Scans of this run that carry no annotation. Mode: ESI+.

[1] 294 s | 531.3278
#m/z (Th)	I
73.0016	4
85.0286	37
146.8602	5
170.9863	6
315.0122	6
370.3893	6
407.1064	22
531.3293	100

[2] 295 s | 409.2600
#m/z (Th)	I
81.0698	4
95.0853	5
152.8811	3
407.1703	11
409.2570	100

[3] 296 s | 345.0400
#m/z (Th)	I
58.9954	4
71.0586	2
78.0627	2
86.9900	8
105.0156	2
119.9925	3
185.7968	2
228.0477	8
241.0431	24
258.0044	42
299.0304	57
300.0358	7
313.1080	3
345.0364	100

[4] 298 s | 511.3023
#m/z (Th)	I
86.0966	8
104.0531	6
159.1166	10
184.0738	10
219.2239	8
491.1104	7
511.2986	100

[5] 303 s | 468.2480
#m/z (Th)	I
89.0100	5
136.0762	9
146.8305	6
164.0707	45
180.1021	25
343.1660	83
344.1735	100
345.1750	7
450.4001	7
468.2498	24

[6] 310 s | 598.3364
#m/z (Th)	I
162.0551	100
163.0586	4
180.1020	16
181.1057	4
190.0500	43
208.0606	71
209.0645	3
355.2645	3

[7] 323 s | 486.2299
#m/z (Th)	I
102.8947	4
255.1180	4
270.0352	4
342.1331	7
359.1290	4
385.1490	5
445.2032	100
446.2094	15
463.2128	19

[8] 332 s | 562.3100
#m/z (Th)	I
81.0700	5
108.9103	4
114.8456	4
135.8605	4
162.0550	100
190.0506	32
208.0608	50
319.2406	5
340.8012	5
355.2638	64
452.7908	4
460.4758	4
533.2313	4

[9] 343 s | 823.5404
#m/z (Th)	I
72.0811	4
83.0857	4
86.0967	6
95.0856	4
109.1011	4
395.2265	7
413.2373	48
414.2395	4
431.2475	70
432.2536	9
449.2581	100
450.2631	10
467.2692	15
472.2726	4

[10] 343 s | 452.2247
#m/z (Th)	I
307.1135	6
333.1309	8
335.1460	25
337.1629	5
409.1832	6
411.1988	58
412.2035	5
427.1958	4
429.2094	100
430.2120	12
452.2254	7

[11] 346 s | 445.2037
#m/z (Th)	I
64.0516	5
165.8565	6
172.1675	5
292.3395	5
425.1773	25
427.2014	6
445.2037	100

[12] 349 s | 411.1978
#m/z (Th)	I
51.9594	5
69.0702	7
81.0703	15
83.0855	9
95.0859	8
300.8268	6
357.2799	11
374.8374	7
407.1624	8
409.1843	15
411.1976	100

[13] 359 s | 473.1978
#m/z (Th)	I
80.9481	10
137.1668	7
154.9418	16
156.8261	6
172.9528	36
190.9624	7
210.9683	13
228.9773	23
319.1951	31
337.2060	29
449.2573	12
455.1899	28
473.1978	100

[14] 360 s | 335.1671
#m/z (Th)	I
64.0643	3
66.9892	3
78.8734	4
90.9479	5
91.0542	3
98.0486	3
148.9259	4
283.1139	4
295.2733	4
331.1359	8
333.1528	33
335.1671	100

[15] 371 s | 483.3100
#m/z (Th)	I
52.9444	5
55.0086	4
65.8993	6
76.9221	5
104.1071	27
184.0734	34
305.0835	7
419.4431	7
435.7372	8
483.3101	100

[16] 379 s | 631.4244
#m/z (Th)	I
175.8875	2
317.1789	39
318.1838	3
335.1895	100
336.1929	8
353.2000	22
358.2076	4

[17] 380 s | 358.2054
#m/z (Th)	I
56.9654	2
95.0854	3
121.1011	2
147.1166	2
317.1787	42
335.1895	100
336.1935	7
353.2011	10
358.2042	3

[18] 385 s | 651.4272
#m/z (Th)	I
84.0190	6
86.0969	7
125.0957	6
147.1334	6
335.1685	23
350.1545	11
353.1773	100
354.1794	12
401.1075	7

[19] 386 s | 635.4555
#m/z (Th)	I
104.1065	2
136.1755	2
171.9064	2
206.0549	2
250.8047	2
319.1952	3
337.2053	100
337.2458	4
338.2087	13
355.2167	20
374.2307	3
376.4056	2

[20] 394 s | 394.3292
#m/z (Th)	I
79.1116	1
123.0439	2
131.0871	1
169.0258	3
207.0631	2
311.0948	2
335.1657	12
353.1414	2
353.1793	14
367.0752	2
394.3297	100

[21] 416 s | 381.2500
#m/z (Th)	I
123.0436	9
124.0473	2
174.9904	5
185.0110	6
189.0061	8
203.0217	5
321.2101	45
322.2133	15
339.1852	5
339.2209	100
340.1860	2
340.2240	33
357.2318	43
358.2359	15

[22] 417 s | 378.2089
#m/z (Th)	I
95.0853	4
123.0440	22
163.0753	2
183.0109	2
184.0677	2
333.1524	8
335.1669	48
337.1823	100
338.1842	14
353.1788	4
355.1926	55
356.1993	4
361.2731	9
378.2110	19

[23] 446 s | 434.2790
#m/z (Th)	I
57.9351	6
92.0724	6
97.1004	7
97.8671	7
113.0002	40
123.0440	27
137.0595	10
166.8466	7
169.0263	68
292.9181	7
299.2351	55
434.2796	100

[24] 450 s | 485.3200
#m/z (Th)	I
187.0369	96
188.0015	2
188.0418	3
245.1587	3
247.2318	3
267.7523	2
321.2766	100
322.2801	9
373.0666	2
485.3238	61

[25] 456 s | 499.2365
#m/z (Th)	I
49.9993	5
93.9761	5
95.8683	5
145.0160	28
189.0055	6
189.0907	6
227.0576	100
245.0684	8
263.0570	7
330.1131	25
331.1198	85
348.1703	24
361.8519	6
499.2347	94

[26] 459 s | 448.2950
#m/z (Th)	I
104.9551	4
142.8287	4
151.0754	14
155.0112	4
260.2505	5
299.2343	60
349.7906	5
364.2369	7
388.0056	4
419.0572	6
430.3442	4
448.2957	100

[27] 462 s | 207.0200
#m/z (Th)	I
115.9641	100
116.9719	5
133.9747	39
156.9907	5
165.9911	7
184.0016	12

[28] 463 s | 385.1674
#m/z (Th)	I
140.9846	25
155.0002	21
157.0165	11
169.0163	25
170.9949	22
174.9901	28
177.0209	23
189.0056	100
203.0208	12
209.0096	24
211.0264	28
215.0204	18
223.0268	11
385.1676	64

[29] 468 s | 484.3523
#m/z (Th)	I
321.2767	45
322.2806	4
484.3525	100

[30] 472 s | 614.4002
#m/z (Th)	I
55.9351	10
72.9374	7
90.9475	7
151.9769	8
165.9714	8
183.9821	6
255.0678	7
275.0729	14
277.0882	14
278.0961	12
295.1002	9
332.1431	14
334.1593	100
335.1638	13

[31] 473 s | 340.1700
#m/z (Th)	I
132.9958	15
156.9959	14
159.0115	16
171.0114	21
172.9910	22
176.9856	46
187.0065	25
191.0013	100
192.0037	16
201.0218	14
205.0169	30
227.0379	29
241.0535	21
340.1674	14

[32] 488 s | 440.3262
#m/z (Th)	I
158.0340	21
280.0138	2
305.2813	9
440.3270	100

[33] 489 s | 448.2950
#m/z (Th)	I
69.6115	6
119.7112	5
125.5168	6
149.1314	5
152.4975	7
156.4666	5
159.4855	5
299.2348	62
448.2968	100

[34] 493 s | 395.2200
#m/z (Th)	I
116.9721	44
116.9845	26
158.9952	36
173.0108	61
174.9901	82
177.0059	41
185.0109	22
187.0264	23
189.0058	90
191.0215	22
203.0213	27
313.1669	37
331.1779	100
349.1891	59

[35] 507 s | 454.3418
#m/z (Th)	I
172.0496	13
213.0888	2
305.2812	9
306.2854	1
454.3421	100

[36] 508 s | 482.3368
#m/z (Th)	I
100.0038	4
141.1826	5
156.0606	4
186.0655	5
223.8818	4
319.2608	23
416.1311	5
482.3354	100

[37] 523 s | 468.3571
#m/z (Th)	I
112.0964	1
186.0654	10
187.0363	5
253.9291	1
305.2816	8
468.3578	100

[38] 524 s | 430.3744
#m/z (Th)	I
57.0702	3
69.0703	8
71.0856	3
83.0858	3
95.0855	3
109.1011	3
149.0959	2
164.0830	13
165.0912	100
166.0946	39
167.0968	3
205.1231	14
206.1261	7
430.3735	8

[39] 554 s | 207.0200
#m/z (Th)	I
113.9638	3
115.9641	100
116.9723	5
133.9747	36
156.9908	6
165.9911	6
184.0017	10

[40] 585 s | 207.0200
#m/z (Th)	I
115.9642	100
116.9725	5
133.9748	37
156.9910	6
165.1138	2
165.9911	7
184.0017	11

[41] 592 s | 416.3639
#m/z (Th)	I
64.0975	5
150.0682	5
151.0755	100
177.0910	11
191.1070	12
416.3669	40

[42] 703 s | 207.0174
#m/z (Th)	I
113.9638	4
115.9642	100
116.9722	5
124.0870	5
131.9744	2
133.9748	35
148.0871	3
156.9906	4
165.1139	4
165.9912	6
166.0976	3
184.0019	11

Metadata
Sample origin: Mus musculus
Instrument: Q Exactive
Method: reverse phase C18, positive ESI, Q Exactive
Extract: methanol-water (1:1)
Project: ABX 3D Mouse Plates 1-16
Tags: 3DMouse
